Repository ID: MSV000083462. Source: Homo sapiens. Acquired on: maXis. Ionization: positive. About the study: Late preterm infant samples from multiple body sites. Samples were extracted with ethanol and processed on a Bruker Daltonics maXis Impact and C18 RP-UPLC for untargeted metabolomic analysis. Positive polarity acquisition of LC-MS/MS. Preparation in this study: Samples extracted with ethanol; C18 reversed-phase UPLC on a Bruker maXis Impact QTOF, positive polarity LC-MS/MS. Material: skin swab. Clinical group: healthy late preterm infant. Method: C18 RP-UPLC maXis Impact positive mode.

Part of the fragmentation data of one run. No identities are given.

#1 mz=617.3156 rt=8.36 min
167.0705 (65)
179.0715 (104)
195.0710 (43)
259.0393 (79)
269.1402 (196)
275.0372 (91)
315.1021 (295)
331.0981 (68)
331.9618 (73)
333.1158 (92)
333.9569 (42)
351.9633 (96)
389.1783 (161)
391.9821 (50)
393.9803 (154)
413.9810 (100)
415.9814 (126)
455.9986 (182)
457.9913 (62)
476.0049 (130)
478.0001 (248)
487.1813 (47)
488.1758 (41)
494.0158 (50)
515.2493 (62)
539.9427 (41)
540.0172 (841)
543.2481 (74)
558.0283 (295)
561.2516 (150)
562.2569 (50)
613.4340 (61)
613.9377 (184)
614.4324 (137)
615.4169 (63)
617.3177 (999)

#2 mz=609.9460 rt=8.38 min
175.1337 (516)
389.1074 (471)
447.2986 (460)
607.4280 (999)

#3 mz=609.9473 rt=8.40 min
337.1137 (793)
505.3456 (712)
606.9040 (867)
607.4212 (999)
608.4314 (903)

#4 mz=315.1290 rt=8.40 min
105.0366 (313)
149.0619 (999)
150.0663 (127)
151.0645 (24)

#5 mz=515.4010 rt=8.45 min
149.0670 (36)
515.4020 (999)

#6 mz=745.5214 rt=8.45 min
337.1165 (35)
365.1444 (41)
743.4662 (33)
745.5214 (999)

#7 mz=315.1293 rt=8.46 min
105.0365 (245)
106.0402 (29)
149.0619 (999)
150.0660 (112)

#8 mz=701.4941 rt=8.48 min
310.2946 (23)
365.1534 (31)
699.4117 (25)
701.4944 (999)

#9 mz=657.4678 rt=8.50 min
337.1088 (48)
338.1158 (36)
655.4503 (42)
657.4658 (999)

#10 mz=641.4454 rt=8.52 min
325.2050 (46)
337.1110 (46)
639.3936 (18)
641.4452 (999)

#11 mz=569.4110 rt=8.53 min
123.1202 (45)
311.2952 (70)
328.3215 (33)
368.3639 (217)
369.3595 (63)
394.3674 (31)
567.3662 (62)
567.8745 (63)
569.4121 (999)

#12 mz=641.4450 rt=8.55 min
117.0940 (21)
325.2005 (17)
331.2162 (10)
337.1112 (29)
389.2555 (13)
638.4363 (11)
639.3975 (27)
639.4450 (23)
639.9084 (10)
641.4453 (999)

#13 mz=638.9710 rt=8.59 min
325.2016 (999)
337.1049 (851)
447.3000 (661)
505.3387 (522)
621.4484 (370)
635.4304 (629)
637.4601 (472)

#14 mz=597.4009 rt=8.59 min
315.0968 (53)
574.4038 (72)
574.9031 (58)
595.4078 (78)
597.3998 (999)

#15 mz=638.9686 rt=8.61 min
117.0890 (784)
175.1392 (400)
325.1940 (424)
337.1074 (999)
525.1874 (404)
635.4334 (375)
636.5076 (380)
637.3327 (414)
637.4451 (370)

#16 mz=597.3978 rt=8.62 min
261.1312 (51)
337.1055 (63)
365.1444 (56)
574.4020 (127)
574.8817 (57)
595.3930 (116)
597.4008 (999)

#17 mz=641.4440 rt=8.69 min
305.1631 (24)
337.1105 (52)
338.1158 (26)
505.3442 (24)
638.3602 (23)
638.4708 (25)
638.5234 (23)
639.3851 (61)
639.4443 (25)
641.4440 (999)

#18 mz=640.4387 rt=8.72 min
147.1171 (36)
325.2029 (75)
337.1118 (91)
637.3989 (45)
640.4354 (999)

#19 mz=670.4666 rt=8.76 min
117.0915 (12)
175.1319 (17)
313.2066 (12)
337.1110 (9)
365.1407 (11)
366.1395 (9)
389.2655 (9)
505.3464 (10)
563.3871 (13)
621.4307 (9)
667.4230 (19)
667.4691 (15)
668.4172 (13)
668.5144 (14)
670.4657 (999)

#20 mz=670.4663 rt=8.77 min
117.0933 (14)
186.1283 (6)
313.1994 (7)
325.2053 (11)
365.1438 (6)
447.2964 (11)
505.3415 (6)
621.4225 (7)
667.4123 (20)
667.5128 (15)
668.4176 (10)
668.5284 (9)
670.4658 (999)

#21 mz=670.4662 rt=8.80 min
117.0906 (6)
175.1334 (6)
233.1776 (6)
330.9941 (6)
331.2157 (7)
389.2568 (9)
407.2078 (6)
447.3069 (7)
503.3223 (6)
505.3463 (8)
563.4000 (7)
621.4328 (7)
667.4202 (15)
667.5178 (6)
668.4033 (12)
670.4659 (999)

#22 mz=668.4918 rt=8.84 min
117.0909 (395)
175.1332 (473)
365.1368 (489)
389.2608 (551)
407.2202 (645)
447.2895 (463)
621.4197 (500)
665.4991 (999)
666.5264 (421)
666.7632 (421)

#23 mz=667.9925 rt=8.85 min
175.1384 (572)
389.2574 (601)
447.2963 (999)
505.3472 (963)
563.3821 (868)
664.4631 (702)
665.4611 (608)
665.5096 (774)

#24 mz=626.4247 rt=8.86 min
337.1134 (27)
394.9768 (27)
477.0029 (23)
479.0011 (34)
541.0166 (91)
542.0253 (23)
559.0422 (26)
622.0397 (33)
622.8848 (24)
623.0425 (999)
623.3876 (35)
624.0426 (277)
624.3976 (24)
626.4205 (172)

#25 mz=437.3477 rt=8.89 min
109.1019 (38)
121.1070 (40)
123.1180 (50)
135.1190 (55)
149.1001 (55)
189.1685 (49)
233.1922 (45)
235.1749 (39)
287.2413 (64)
437.3485 (999)

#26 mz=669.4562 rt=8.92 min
215.0199 (34)
337.1092 (41)
365.1475 (39)
667.0961 (54)
667.4161 (99)
667.5082 (33)
669.4576 (999)

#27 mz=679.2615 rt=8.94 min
117.0930 (29)
175.1354 (35)
337.1097 (414)
338.1107 (62)
365.1422 (999)
366.1464 (220)
367.1495 (35)
677.4426 (29)

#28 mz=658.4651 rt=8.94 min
115.0769 (170)
117.0931 (43)
305.1585 (46)
311.1860 (54)
329.1964 (49)
337.1082 (66)
369.2204 (42)
387.2404 (50)
389.2526 (38)
447.3021 (65)
503.3282 (62)
632.4458 (75)
633.4354 (39)
655.4427 (999)
655.9434 (714)
656.4458 (301)
656.9587 (56)

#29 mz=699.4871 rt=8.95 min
337.1117 (21)
384.3336 (10)
447.2945 (15)
505.3412 (12)
699.4869 (999)

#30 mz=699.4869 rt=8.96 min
117.0918 (10)
157.1268 (7)
337.1088 (15)
338.1124 (9)
371.2455 (8)
389.2588 (10)
459.3354 (8)
505.3277 (8)
699.4862 (999)

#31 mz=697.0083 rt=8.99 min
99.0833 (442)
117.0922 (999)
175.1380 (594)
186.1270 (893)
233.1774 (543)
282.2875 (497)
331.2166 (585)
337.1125 (387)
371.2389 (396)
389.2558 (663)
447.3007 (737)
505.3381 (792)
563.3831 (681)
621.4277 (792)
680.6660 (410)
693.4550 (447)
694.4595 (649)
695.4762 (580)

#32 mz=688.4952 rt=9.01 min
99.0845 (131)
115.0770 (310)
117.0931 (622)
157.1058 (287)
157.1279 (178)
173.1177 (86)
175.1351 (445)
186.1255 (207)
233.1787 (275)
255.1563 (96)
313.2034 (329)
329.2009 (90)
331.2120 (370)
337.1121 (114)
371.2444 (356)
387.2430 (104)
389.2571 (645)
390.2619 (127)
429.2848 (109)
446.2893 (109)
447.2990 (999)
448.3043 (171)
503.3271 (130)
505.3430 (810)
506.3443 (237)
561.3665 (117)
563.3795 (470)
564.3901 (187)
565.3958 (90)
603.4237 (86)
619.4100 (137)
621.4268 (330)
622.4288 (164)
679.4762 (318)
680.4763 (165)
685.4728 (116)

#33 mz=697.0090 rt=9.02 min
117.0931 (954)
175.1355 (528)
233.1764 (439)
337.1089 (723)
384.3249 (361)
389.2580 (987)
447.2976 (658)
505.3505 (674)
563.3903 (386)
564.3866 (382)
621.4290 (479)
693.4644 (999)
694.4680 (987)
695.4717 (699)

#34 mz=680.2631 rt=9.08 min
99.0821 (38)
108.0889 (30)
115.0775 (23)
117.0916 (47)
137.1087 (20)
175.1353 (24)
337.1092 (441)
338.1133 (92)
365.0858 (22)
365.1412 (999)
366.1463 (191)
367.1447 (42)
381.3836 (42)
645.6364 (35)
677.4524 (57)
677.9551 (37)
678.4545 (25)

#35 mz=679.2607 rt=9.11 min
87.0459 (20)
108.0893 (43)
117.0916 (32)
175.1377 (22)
337.1102 (533)
338.1128 (93)
364.3606 (32)
365.1416 (999)
366.1442 (227)
367.1487 (26)
381.3894 (147)
382.3941 (30)
645.6373 (162)
646.6400 (34)
677.4573 (62)

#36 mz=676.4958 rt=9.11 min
87.0475 (34)
117.0912 (45)
243.1012 (22)
337.1100 (495)
338.1180 (60)
364.3638 (26)
365.1410 (999)
366.1445 (176)
381.3881 (50)
645.6329 (40)
673.4880 (22)

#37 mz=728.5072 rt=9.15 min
117.0925 (12)
157.1029 (10)
175.1348 (11)
186.1262 (13)
313.1987 (7)
331.2146 (10)
389.2587 (9)
447.3009 (12)
563.3895 (8)
724.9746 (19)
725.4807 (16)
725.8364 (7)
726.4957 (7)
728.5082 (999)

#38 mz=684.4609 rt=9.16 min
100.1138 (19)
115.0788 (51)
117.1424 (20)
186.1271 (24)
295.0147 (22)
337.1109 (47)
338.1064 (33)
364.3577 (21)
365.1364 (28)
365.3658 (23)
366.1481 (58)
367.1346 (30)
381.3892 (157)
382.3939 (47)
445.2831 (28)
447.3024 (30)
645.6341 (151)
646.6403 (63)
661.4547 (41)
661.9694 (32)
662.4749 (21)
680.9465 (35)
680.9844 (35)
681.4484 (36)
684.4617 (999)

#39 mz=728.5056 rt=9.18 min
117.0940 (7)
175.1322 (9)
186.1278 (6)
215.1465 (7)
331.2124 (6)
389.2592 (12)
447.2982 (14)
505.3492 (11)
506.3412 (6)
563.3839 (9)
679.4691 (8)
725.4172 (5)
725.4993 (7)
728.5063 (999)

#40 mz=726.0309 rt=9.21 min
99.0831 (294)
117.0923 (857)
157.1075 (446)
175.1361 (729)
185.1140 (283)
186.1243 (510)
215.1498 (368)
233.1766 (267)
313.2046 (381)
337.1084 (999)
389.2590 (915)
445.2865 (321)
447.2939 (803)
448.3116 (307)
505.3424 (726)
563.3893 (729)
564.3796 (334)
621.4226 (523)
679.4729 (456)
723.3975 (419)
724.4064 (580)
724.4457 (408)
724.4838 (439)
